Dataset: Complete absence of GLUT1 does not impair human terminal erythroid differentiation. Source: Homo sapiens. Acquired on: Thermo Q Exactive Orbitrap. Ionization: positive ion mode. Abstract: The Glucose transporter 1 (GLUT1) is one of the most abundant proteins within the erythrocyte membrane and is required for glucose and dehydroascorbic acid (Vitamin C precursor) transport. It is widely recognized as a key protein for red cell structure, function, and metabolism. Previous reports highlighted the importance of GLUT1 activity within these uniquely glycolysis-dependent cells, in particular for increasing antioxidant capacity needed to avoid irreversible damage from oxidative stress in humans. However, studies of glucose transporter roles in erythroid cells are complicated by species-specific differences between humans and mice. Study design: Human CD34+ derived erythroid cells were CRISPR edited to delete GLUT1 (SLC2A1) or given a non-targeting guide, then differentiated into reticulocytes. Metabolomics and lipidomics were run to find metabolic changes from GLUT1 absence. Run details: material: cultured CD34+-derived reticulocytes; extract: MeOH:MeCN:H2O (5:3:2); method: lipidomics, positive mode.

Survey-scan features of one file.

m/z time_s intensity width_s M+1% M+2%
172.9757 80 4.3e4 108 - -
232.0367 80 1.9e4 14 - -
258.0022 80 1.8e4 38 - -
335.2792 81 1.3e5 7 - -
600.4317 81 5.3e4 5 - -
769.4962 81 3.2e4 5 - -
491.2773 82 1.3e5 5 - -
515.2774 82 1.2e5 4 - -
399.2505 82 1.0e5 7 - -
291.2540 82 7.7e4 27 - -
465.3452 82 6.1e4 5 - -
556.4057 82 4.9e4 5 - -
391.7797 82 4.5e4 8 - -
782.5520 82 4.0e4 8 - -
457.3044 82 3.8e4 13 - -
474.2689 82 2.7e4 31 - -
244.2636 82 2.7e4 5 - -
182.0222 82 2.5e4 69 - -
185.0858 82 2.1e4 46 - -
368.3636 84 1.6e5 4 - -
632.1712 84 1.2e5 35 - -
616.1768 84 1.1e5 68 41 -
500.2773 84 9.1e4 5 - -
449.2765 84 3.6e4 12 - -
376.7747 84 3.3e4 10 - -
897.5469 84 2.2e4 7 - -
280.2636 85 1.0e5 9 - -
298.2742 85 7.3e4 9 - -
846.5488 85 6.2e4 10 45 -
202.0924 85 4.8e4 118 - -
235.1697 85 4.7e4 34 - -
441.2801 85 4.6e4 14 - -
201.0628 85 3.0e4 86 - -
277.2160 85 1.9e4 7 - -
386.3265 86 2.0e5 7 21 -
881.5517 86 5.6e4 9 - -
810.5513 86 5.4e4 9 - -
415.3199 86 3.7e4 8 - -
169.1223 86 1.7e4 10 - -
452.3129 87 1.5e5 7 - -
535.3035 87 1.1e5 10 - -
418.2110 87 9.8e4 8 - -
678.4785 87 7.6e4 5 - -
299.2582 87 6.8e4 18 - -
392.2559 87 4.6e4 9 - -
440.1937 87 4.5e4 7 - -
580.4160 87 4.1e4 7 - -
321.2407 87 2.5e4 14 - -
507.2857 87 2.1e4 16 - -
752.5413 87 1.9e4 9 - -
142.1227 87 1.9e4 12 - -
155.9954 87 1.9e4 14 - -
452.2772 89 2.1e5 7 - -
494.3243 89 9.2e4 8 - -
247.2419 89 7.9e4 10 - -
634.4525 89 7.7e4 7 - -
424.2196 89 6.3e4 9 - -
558.4027 89 4.2e4 8 - -
311.2580 89 2.8e4 5 - -
263.1340 89 2.1e4 42 - -
413.2316 89 2.1e4 18 - -
438.3090 89 2.0e4 5 - -
526.8629 90 1.0e5 9 39 -
517.2929 90 8.9e4 8 - -
590.4264 90 8.3e4 8 - -
623.3189 90 8.2e4 5 - -
514.3768 90 7.2e4 9 - -
574.3166 90 4.7e4 26 - -
536.3900 90 4.5e4 7 - -
260.0806 90 3.3e4 98 - -
430.2586 90 2.4e4 33 - -
399.1778 90 1.9e4 10 - -
267.1593 90 1.9e4 12 - -
223.0636 91 2.1e5 7 - -
299.0617 91 1.4e5 5 - -
341.1087 91 1.4e5 5 - -
546.4001 91 9.1e4 7 - -
1051.7143 91 8.0e4 10 62 -
470.3505 91 6.5e4 8 - -
492.3634 91 6.0e4 8 - -
922.6670 91 5.2e4 7 - -
134.1176 91 3.5e4 131 - -
966.6931 91 3.5e4 7 - -
599.3188 91 3.1e4 7 - -
227.1641 91 2.3e4 60 - -
419.3153 91 2.2e4 14 - -
526.2931 93 2.0e5 5 - -
412.3419 93 1.7e5 5 - -
541.3516 93 1.4e5 4 - -
878.6407 93 6.1e4 10 49 -
175.0011 93 2.7e4 60 - -
267.2318 93 2.3e4 44 - -
389.3049 94 1.6e5 4 - -
526.3610 94 1.6e5 9 - -
790.5879 94 1.2e5 8 47 -
284.2947 94 1.1e5 14 - -
688.5203 94 9.5e4 5 - -
834.6148 94 8.5e4 9 52 -
524.2984 94 6.8e4 8 - -
393.2398 94 5.0e4 5 - -
458.3472 94 4.9e4 8 - -
490.3166 94 3.9e4 23 - -
199.1693 94 3.7e4 65 - -
318.3003 94 3.4e4 26 - -
217.0257 94 3.3e4 91 - -
139.0754 94 2.3e4 59 - -
316.3211 95 2.1e5 5 - -
511.3034 95 1.7e5 7 - -
746.5619 95 1.6e5 12 40 -
644.4939 95 1.6e5 5 - -
493.2933 95 1.4e5 7 - -
574.3519 95 1.3e5 5 38 -
280.2612 95 1.1e5 5 - -
316.2847 95 5.8e4 7 - -
642.3421 95 5.2e4 16 46 -
404.2537 95 4.9e4 9 - -
369.1249 95 4.3e4 23 - -
622.3348 95 3.6e4 5 - -
674.2180 95 2.5e4 18 - -
199.1330 95 2.0e4 21 - -
600.4679 97 2.1e5 5 - -
702.5358 97 1.9e5 13 46 -
353.3525 97 7.1e4 5 - -
406.2716 97 3.2e4 9 - -
570.3556 98 3.4e4 8 - -
158.0489 98 3.1e4 86 - -
473.2875 98 2.6e4 25 - -
181.0648 98 2.5e4 56 - -
272.2583 99 1.3e5 14 - -
1095.6268 99 1.2e5 5 - -
394.2716 99 1.2e5 14 24 -
267.1226 99 8.8e4 6 - -
346.3468 99 5.7e4 5 - -
507.2861 99 3.1e4 6 - -
635.4120 99 2.6e4 12 - -
355.2877 99 2.2e4 65 - -
415.3207 100 1.4e5 5 - -
702.3995 100 4.3e4 16 - -
664.5354 100 3.8e4 5 - -
591.3867 100 2.9e4 6 - -
174.1125 100 2.5e4 6 - -
313.3212 102 2.0e5 5 - -
580.3608 102 2.0e5 4 - -
302.3053 102 1.4e5 4 - -
228.2323 102 8.3e4 51 - -
216.0278 102 5.1e4 113 - -
177.0435 102 4.3e4 87 - -
674.4389 102 2.6e4 8 - -
230.1751 102 2.6e4 68 - -
156.1020 102 2.4e4 69 - -
241.1223 102 2.3e4 33 - -
985.2338 102 2.2e4 5 - -
239.2005 102 2.0e4 57 - -
372.3473 103 1.6e5 5 - -
445.2920 103 4.2e4 13 - -
408.3620 103 3.9e4 18 - -
285.2425 103 3.9e4 53 - -
831.5562 103 3.9e4 13 - -
1117.2433 103 3.5e4 107 - -
630.1937 103 2.5e4 83 - -
186.1489 103 2.5e4 69 - -
263.1339 103 2.4e4 12 - -
241.1796 103 2.1e4 14 - -
538.3150 104 1.4e5 5 - -
363.3104 104 1.4e5 5 - -
380.3370 104 1.1e5 5 - -
399.3468 104 3.1e4 86 - -
204.1136 104 2.7e4 47 - -
342.3366 106 1.9e5 4 - -
439.3417 106 1.7e5 5 - -
339.2894 106 1.6e5 7 - -
622.4080 106 1.5e5 10 31 -
802.4968 106 1.4e5 5 - -
319.2842 106 1.0e5 5 - -
371.3633 106 8.6e4 4 - -
692.4487 106 8.2e4 7 - -
425.3749 106 7.3e4 5 - -
463.3169 106 5.3e4 20 - -
391.3203 106 4.3e4 7 - -
555.3260 106 4.2e4 8 - -
544.3378 107 1.6e5 9 - -
690.4334 107 1.5e5 5 - -
394.3529 107 1.4e5 14 - -
251.0468 107 1.4e5 12 - -
377.3263 107 1.1e5 14 - -
286.3105 107 8.9e4 7 - -
620.4285 107 7.3e4 10 - -
503.3338 107 5.6e4 12 - -
311.1042 107 3.8e4 9 - -
346.3314 107 3.5e4 9 - -
421.2250 107 3.4e4 8 - -
415.2815 107 3.3e4 12 - -
487.3168 107 3.3e4 5 - -
572.3714 108 1.8e5 4 38 -
738.4357 108 1.7e5 4 - -
652.3823 108 1.6e5 7 - -
747.4786 108 1.1e5 9 - -
492.3448 108 8.3e4 8 - -
720.4075 108 8.2e4 7 - -
333.2998 108 5.4e4 13 - -
